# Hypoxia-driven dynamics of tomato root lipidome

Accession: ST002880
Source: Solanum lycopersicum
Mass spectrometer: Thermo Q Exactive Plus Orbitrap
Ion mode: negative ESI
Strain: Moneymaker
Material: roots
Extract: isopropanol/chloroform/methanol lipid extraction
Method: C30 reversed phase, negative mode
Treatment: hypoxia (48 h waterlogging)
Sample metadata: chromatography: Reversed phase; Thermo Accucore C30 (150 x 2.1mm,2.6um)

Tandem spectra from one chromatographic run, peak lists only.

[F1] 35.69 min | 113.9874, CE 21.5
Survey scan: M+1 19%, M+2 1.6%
[59.049, 66],[68.994, 1000],[69.998, 912],[113.987, 188]

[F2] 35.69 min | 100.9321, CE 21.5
[99.924, 311],[100.924, 595],[100.932, 1000],[100.945, 836]

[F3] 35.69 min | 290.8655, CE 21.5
[164.888, 96],[258.876, 1000]

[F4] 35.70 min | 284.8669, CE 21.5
[112.984, 151],[158.890, 81],[252.877, 1000]

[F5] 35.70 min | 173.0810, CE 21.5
[56.898, 55],[78.953, 90],[104.952, 55],[111.080, 483],[112.984, 142],[141.817, 62],[145.086, 68],[156.893, 78],[173.081, 1000]

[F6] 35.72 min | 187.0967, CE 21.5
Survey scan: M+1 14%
[54.005, 34],[64.952, 34],[115.920, 49],[125.096, 409],[126.099, 40],[142.897, 162],[143.898, 254],[158.892, 216],[159.893, 293],[187.097, 1000]

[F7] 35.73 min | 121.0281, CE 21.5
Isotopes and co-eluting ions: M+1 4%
[70.084, 205],[70.088, 46],[121.028, 1000]

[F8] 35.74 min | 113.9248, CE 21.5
[59.049, 49],[68.994, 1000],[69.998, 885],[113.925, 267]

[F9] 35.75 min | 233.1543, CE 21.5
[112.984, 55],[138.999, 208],[157.884, 56],[158.884, 53],[158.894, 39],[159.893, 80],[188.942, 56],[200.939, 256],[201.940, 263],[233.154, 1000]

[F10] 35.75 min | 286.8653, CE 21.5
[112.984, 137],[160.887, 91],[254.875, 1000],[286.866, 43]

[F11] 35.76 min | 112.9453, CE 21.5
[68.994, 1000]

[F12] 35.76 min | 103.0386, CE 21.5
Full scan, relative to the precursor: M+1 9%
[57.033, 1000],[59.049, 292],[83.001, 72],[93.918, 83],[103.039, 222]

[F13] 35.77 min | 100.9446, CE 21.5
[70.101, 21],[100.945, 1000]

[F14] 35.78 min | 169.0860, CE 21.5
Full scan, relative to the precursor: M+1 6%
[71.049, 67],[71.939, 41],[125.060, 46],[125.096, 1000],[169.086, 360]

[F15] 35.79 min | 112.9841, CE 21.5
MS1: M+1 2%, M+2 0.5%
[68.994, 1000],[112.984, 103]

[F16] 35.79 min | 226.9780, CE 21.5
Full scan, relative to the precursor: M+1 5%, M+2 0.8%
[68.994, 69],[112.984, 1000]

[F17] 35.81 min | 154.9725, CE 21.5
[58.990, 96],[60.986, 250],[68.994, 172],[112.984, 1000]

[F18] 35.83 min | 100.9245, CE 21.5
[70.999, 195],[77.893, 39],[100.924, 1000]

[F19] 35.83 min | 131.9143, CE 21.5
[99.924, 124],[100.932, 45],[115.919, 1000]

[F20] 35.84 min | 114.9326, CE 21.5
[59.991, 37],[64.929, 42],[68.994, 777],[69.998, 45],[71.049, 37],[97.930, 90],[99.924, 338],[114.933, 1000]

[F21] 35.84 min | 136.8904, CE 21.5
[70.941, 173],[70.945, 66],[93.033, 112],[93.044, 98],[136.890, 1000]

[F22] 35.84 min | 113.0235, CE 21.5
[68.994, 1000]

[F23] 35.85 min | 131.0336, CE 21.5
[59.008, 206],[68.978, 200],[87.044, 1000],[99.924, 660],[113.925, 788],[131.034, 395]

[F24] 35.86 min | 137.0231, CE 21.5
[53.029, 169],[71.014, 1000],[93.033, 839],[93.044, 629],[137.023, 822]

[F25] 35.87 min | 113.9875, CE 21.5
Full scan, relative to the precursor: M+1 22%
[57.033, 40],[68.994, 1000],[69.998, 847],[97.930, 43],[113.987, 175]

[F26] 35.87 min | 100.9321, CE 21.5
[99.924, 319],[100.924, 527],[100.932, 1000],[100.945, 756],[101.023, 19]

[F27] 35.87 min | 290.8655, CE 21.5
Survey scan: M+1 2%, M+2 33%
[164.888, 102],[258.875, 1000]

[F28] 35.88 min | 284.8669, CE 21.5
[69.891, 215],[112.984, 165],[158.889, 93],[252.877, 1000]

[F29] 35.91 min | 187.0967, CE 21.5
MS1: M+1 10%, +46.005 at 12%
[99.924, 62],[115.919, 45],[125.096, 476],[142.897, 186],[143.897, 276],[158.892, 278],[159.893, 352],[187.097, 1000]

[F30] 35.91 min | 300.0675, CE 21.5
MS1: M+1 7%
[68.994, 57],[112.984, 1000],[178.120, 55],[187.941, 170],[211.938, 93],[231.931, 139],[243.930, 128],[255.929, 217],[263.891, 71]

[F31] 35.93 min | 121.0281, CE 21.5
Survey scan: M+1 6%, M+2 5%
[74.932, 25],[91.022, 22],[100.116, 27],[121.028, 1000]

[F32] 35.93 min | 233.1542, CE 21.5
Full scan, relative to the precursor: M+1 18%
[112.984, 66],[137.003, 25],[138.999, 173],[157.884, 67],[158.892, 60],[159.893, 88],[188.942, 43],[200.939, 226],[201.940, 269],[233.154, 1000]

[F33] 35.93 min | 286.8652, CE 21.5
[112.984, 116],[160.888, 100],[254.875, 1000]

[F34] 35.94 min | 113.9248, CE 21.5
[59.049, 62],[68.994, 1000],[69.998, 938],[113.925, 294]

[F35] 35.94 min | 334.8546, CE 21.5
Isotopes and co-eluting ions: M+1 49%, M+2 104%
[52.628, 57],[53.173, 58],[58.605, 62],[65.463, 61],[70.507, 58],[70.832, 401],[87.553, 65],[146.601, 62],[244.823, 1000],[299.991, 71]

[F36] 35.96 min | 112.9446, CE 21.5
[68.994, 1000]

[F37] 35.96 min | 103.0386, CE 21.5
[57.033, 1000],[59.049, 239],[74.892, 69],[103.038, 147]

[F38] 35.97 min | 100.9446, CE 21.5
[55.965, 23],[100.945, 1000]

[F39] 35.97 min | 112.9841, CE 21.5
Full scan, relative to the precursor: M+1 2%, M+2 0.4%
[68.994, 1000],[112.984, 105]

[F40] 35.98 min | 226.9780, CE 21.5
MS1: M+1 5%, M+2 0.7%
[68.994, 74],[112.984, 1000]

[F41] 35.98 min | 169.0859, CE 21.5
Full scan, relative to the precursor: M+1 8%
[71.049, 107],[83.049, 54],[123.081, 56],[125.060, 56],[125.096, 1000],[153.201, 51],[169.086, 395]

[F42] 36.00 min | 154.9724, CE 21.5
[58.990, 123],[60.986, 248],[68.994, 170],[112.984, 1000]

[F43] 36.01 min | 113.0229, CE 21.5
[68.994, 1000]

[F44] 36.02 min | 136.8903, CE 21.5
[70.904, 38],[70.908, 122],[91.123, 26],[93.033, 109],[93.044, 91],[136.890, 1000]

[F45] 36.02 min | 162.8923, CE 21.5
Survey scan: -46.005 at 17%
[101.923, 30],[118.991, 54],[119.049, 44],[162.892, 1000]

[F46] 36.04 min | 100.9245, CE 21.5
[57.033, 40],[58.060, 34],[78.053, 35],[100.924, 1000]

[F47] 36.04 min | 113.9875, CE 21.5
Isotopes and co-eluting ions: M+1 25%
[59.049, 59],[68.994, 1000],[69.998, 908],[113.988, 223]

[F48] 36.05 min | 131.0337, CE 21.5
[85.064, 457],[87.044, 1000],[99.924, 721],[113.023, 294],[113.925, 722],[114.023, 253],[131.034, 612]

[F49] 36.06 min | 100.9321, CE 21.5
[99.924, 314],[100.924, 545],[100.932, 1000],[100.945, 788],[101.023, 20]

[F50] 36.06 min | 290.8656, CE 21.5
[164.888, 99],[258.876, 1000]

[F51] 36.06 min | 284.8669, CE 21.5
[112.984, 161],[158.889, 81],[252.877, 1000],[284.867, 45]

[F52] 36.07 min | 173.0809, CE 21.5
[69.889, 331],[69.893, 302],[78.953, 105],[111.080, 517],[112.984, 76],[156.893, 70],[173.081, 1000]

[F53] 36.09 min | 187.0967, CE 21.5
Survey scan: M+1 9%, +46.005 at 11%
[71.032, 103],[115.919, 67],[116.928, 35],[125.096, 408],[142.897, 167],[143.898, 206],[158.892, 225],[159.893, 303],[187.097, 1000]

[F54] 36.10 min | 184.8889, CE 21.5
[110.066, 73],[140.899, 620],[141.091, 444],[156.894, 1000],[184.889, 282]

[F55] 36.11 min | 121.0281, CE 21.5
[50.322, 21],[70.210, 200],[99.804, 22],[121.028, 1000]

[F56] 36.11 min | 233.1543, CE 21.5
[112.984, 69],[138.999, 231],[157.884, 59],[158.883, 36],[158.893, 55],[159.892, 89],[188.942, 49],[200.939, 286],[201.940, 331],[233.154, 1000]

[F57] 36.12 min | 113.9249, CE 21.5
[57.033, 41],[68.994, 1000],[69.998, 867],[113.925, 214]

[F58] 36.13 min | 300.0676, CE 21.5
[112.984, 1000],[150.995, 56],[172.117, 66],[187.941, 141],[211.938, 77],[231.931, 90],[243.929, 85],[255.928, 348]

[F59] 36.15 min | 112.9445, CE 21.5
[68.994, 1000]

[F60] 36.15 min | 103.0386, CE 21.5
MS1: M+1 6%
[57.033, 1000],[59.049, 175],[68.047, 73],[94.881, 64],[103.039, 253]

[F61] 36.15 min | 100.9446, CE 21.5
[99.924, 326],[100.924, 483],[100.932, 1000],[100.945, 764],[101.023, 17]

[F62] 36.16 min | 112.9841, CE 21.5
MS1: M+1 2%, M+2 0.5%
[68.994, 1000],[112.984, 107]

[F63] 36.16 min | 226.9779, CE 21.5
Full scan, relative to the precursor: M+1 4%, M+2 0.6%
[68.994, 77],[112.984, 1000]

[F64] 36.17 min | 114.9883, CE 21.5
[51.050, 55],[68.994, 1000],[70.901, 227],[97.929, 62],[99.924, 531],[114.989, 96]

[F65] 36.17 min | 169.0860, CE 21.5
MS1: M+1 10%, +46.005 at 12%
[71.049, 149],[97.064, 58],[125.060, 79],[125.096, 1000],[126.099, 79],[140.999, 51],[169.086, 373]

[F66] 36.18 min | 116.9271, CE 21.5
[70.886, 6],[70.890, 9],[73.028, 10],[99.924, 93],[100.924, 6],[116.927, 1000]

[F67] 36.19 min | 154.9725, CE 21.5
[58.990, 115],[60.986, 261],[68.994, 214],[112.984, 1000]

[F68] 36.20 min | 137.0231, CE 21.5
[80.071, 192],[93.033, 838],[93.044, 663],[94.028, 207],[137.023, 1000]

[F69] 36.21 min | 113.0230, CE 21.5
[68.994, 1000]

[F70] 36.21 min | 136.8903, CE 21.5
[93.033, 145],[93.044, 103],[98.097, 31],[136.890, 1000]

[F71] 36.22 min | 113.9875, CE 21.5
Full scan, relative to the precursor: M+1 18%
[59.049, 47],[68.994, 1000],[69.998, 816],[113.987, 180]

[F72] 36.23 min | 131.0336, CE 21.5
[69.922, 307],[87.043, 898],[90.128, 347],[99.924, 628],[113.925, 1000],[131.034, 562]

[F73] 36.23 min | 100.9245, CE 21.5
[70.998, 71],[71.002, 132],[100.924, 1000]

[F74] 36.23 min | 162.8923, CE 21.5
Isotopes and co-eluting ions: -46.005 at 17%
[101.922, 26],[118.991, 58],[119.048, 42],[162.892, 1000]

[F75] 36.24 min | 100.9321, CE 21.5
[99.924, 343],[100.924, 464],[100.932, 1000],[100.945, 875],[101.023, 24]

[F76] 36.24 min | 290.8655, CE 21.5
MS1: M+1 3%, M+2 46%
[164.888, 97],[258.876, 1000]

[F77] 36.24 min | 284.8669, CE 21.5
[112.984, 185],[158.889, 107],[252.877, 1000]

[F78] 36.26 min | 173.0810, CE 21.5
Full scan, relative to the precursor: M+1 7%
[61.987, 80],[67.051, 68],[69.891, 860],[78.953, 84],[100.884, 69],[111.080, 672],[112.984, 180],[156.894, 96],[173.081, 1000]

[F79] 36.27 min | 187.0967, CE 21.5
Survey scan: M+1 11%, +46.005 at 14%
[69.933, 35],[71.063, 64],[71.067, 144],[125.096, 440],[142.897, 211],[143.898, 254],[158.892, 325],[159.893, 415],[187.097, 1000]

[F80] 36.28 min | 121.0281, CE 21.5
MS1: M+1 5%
[94.028, 23],[96.859, 21],[108.021, 28],[121.028, 1000]

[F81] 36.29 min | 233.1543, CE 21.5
[112.984, 71],[137.002, 24],[138.999, 227],[157.884, 59],[158.893, 61],[159.893, 73],[188.942, 75],[200.939, 275],[201.940, 281],[233.154, 1000]

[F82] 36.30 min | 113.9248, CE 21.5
[68.994, 1000],[69.998, 833],[97.930, 44],[113.925, 270]

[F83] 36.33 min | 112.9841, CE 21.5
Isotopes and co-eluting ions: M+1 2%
[68.994, 1000],[112.984, 94]

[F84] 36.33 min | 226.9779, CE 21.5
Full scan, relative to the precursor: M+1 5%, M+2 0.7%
[68.994, 77],[112.984, 1000]

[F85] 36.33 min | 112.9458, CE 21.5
[68.994, 1000]

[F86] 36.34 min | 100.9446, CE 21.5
[72.916, 17],[100.945, 1000]

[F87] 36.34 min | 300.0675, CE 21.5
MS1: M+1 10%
[68.930, 66],[81.074, 58],[112.984, 1000],[117.934, 66],[187.941, 82],[211.938, 115],[231.932, 153],[243.929, 90],[255.929, 238],[264.943, 62]

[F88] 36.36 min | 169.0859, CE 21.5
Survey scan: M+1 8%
[71.048, 42],[79.890, 44],[125.060, 79],[125.096, 1000],[169.086, 321]

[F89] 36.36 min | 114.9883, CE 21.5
[52.993, 54],[68.994, 1000],[97.930, 158],[99.924, 480],[114.988, 89]

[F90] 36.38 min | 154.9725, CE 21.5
[58.990, 113],[60.986, 283],[68.994, 179],[112.984, 1000]

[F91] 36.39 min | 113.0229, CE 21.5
[68.994, 1000]

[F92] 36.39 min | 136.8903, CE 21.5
[69.021, 28],[93.033, 109],[93.044, 115],[136.890, 1000]

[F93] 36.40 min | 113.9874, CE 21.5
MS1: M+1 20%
[59.049, 54],[68.994, 1000],[69.998, 813],[113.987, 215]

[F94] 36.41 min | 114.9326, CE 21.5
[68.994, 823],[93.949, 46],[97.930, 118],[99.924, 373],[114.933, 1000]

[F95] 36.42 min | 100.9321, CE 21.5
[99.924, 335],[100.924, 566],[100.932, 1000],[100.945, 942]

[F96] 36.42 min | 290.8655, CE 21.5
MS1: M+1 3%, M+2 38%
[164.888, 95],[258.876, 1000],[290.866, 47]

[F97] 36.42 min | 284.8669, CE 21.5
[112.984, 184],[158.889, 56],[252.877, 1000]

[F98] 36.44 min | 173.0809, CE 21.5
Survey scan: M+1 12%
[56.959, 50],[59.012, 60],[104.953, 72],[111.080, 602],[112.984, 87],[116.031, 56],[173.081, 1000]

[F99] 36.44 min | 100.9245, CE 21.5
[54.018, 36],[80.925, 38],[98.912, 39],[100.924, 1000]

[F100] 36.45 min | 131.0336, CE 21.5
[85.064, 405],[87.043, 1000],[87.917, 214],[99.924, 553],[100.908, 236],[110.938, 219],[113.925, 666],[131.034, 385]

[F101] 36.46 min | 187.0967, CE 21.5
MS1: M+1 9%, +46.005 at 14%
[59.012, 37],[71.065, 170],[99.925, 49],[115.919, 38],[125.096, 423],[142.897, 160],[143.898, 231],[158.892, 213],[159.893, 356],[187.097, 1000]

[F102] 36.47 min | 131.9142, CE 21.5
[52.771, 48],[69.302, 830],[69.306, 184],[97.268, 66],[99.924, 203],[115.919, 1000],[125.347, 46]

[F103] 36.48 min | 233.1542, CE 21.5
[112.984, 51],[138.999, 197],[157.884, 62],[158.883, 33],[158.893, 60],[159.892, 118],[188.941, 39],[200.939, 251],[201.940, 287],[233.154, 1000]

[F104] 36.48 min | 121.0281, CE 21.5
[84.068, 21],[94.028, 34],[112.969, 22],[121.028, 1000]

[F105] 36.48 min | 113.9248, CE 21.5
[57.033, 50],[59.049, 54],[68.994, 1000],[69.998, 905],[97.930, 43],[113.925, 234]

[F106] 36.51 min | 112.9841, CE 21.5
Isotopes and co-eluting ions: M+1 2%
[68.994, 1000],[112.984, 99]

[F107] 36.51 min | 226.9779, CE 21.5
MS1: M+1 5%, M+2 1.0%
[68.994, 72],[112.984, 1000]

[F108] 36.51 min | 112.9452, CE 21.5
[68.994, 1000]

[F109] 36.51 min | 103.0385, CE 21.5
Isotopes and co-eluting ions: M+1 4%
[57.033, 1000],[59.049, 297],[89.097, 82],[100.868, 92],[103.038, 193]

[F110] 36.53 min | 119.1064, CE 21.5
[61.987, 429],[88.106, 383],[99.052, 363],[100.924, 1000],[101.922, 605]

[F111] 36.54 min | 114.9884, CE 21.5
[59.049, 57],[68.994, 1000],[69.997, 66],[70.903, 369],[97.930, 126],[99.924, 656],[114.988, 147]

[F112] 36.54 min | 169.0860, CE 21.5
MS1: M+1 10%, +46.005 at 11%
[50.052, 41],[64.015, 51],[125.096, 1000],[169.086, 321]

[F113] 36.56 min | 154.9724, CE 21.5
[58.990, 121],[60.986, 224],[68.994, 178],[112.984, 1000]

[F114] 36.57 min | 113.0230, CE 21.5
[68.994, 1000]

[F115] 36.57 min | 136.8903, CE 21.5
[54.080, 27],[93.033, 122],[93.044, 96],[136.890, 1000]

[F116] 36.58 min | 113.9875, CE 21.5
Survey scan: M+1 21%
[59.049, 42],[68.994, 1000],[69.998, 885],[113.987, 195]

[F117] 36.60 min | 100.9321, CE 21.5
[69.027, 22],[100.932, 1000]

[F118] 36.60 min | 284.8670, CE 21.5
[112.984, 160],[158.890, 81],[252.877, 1000]
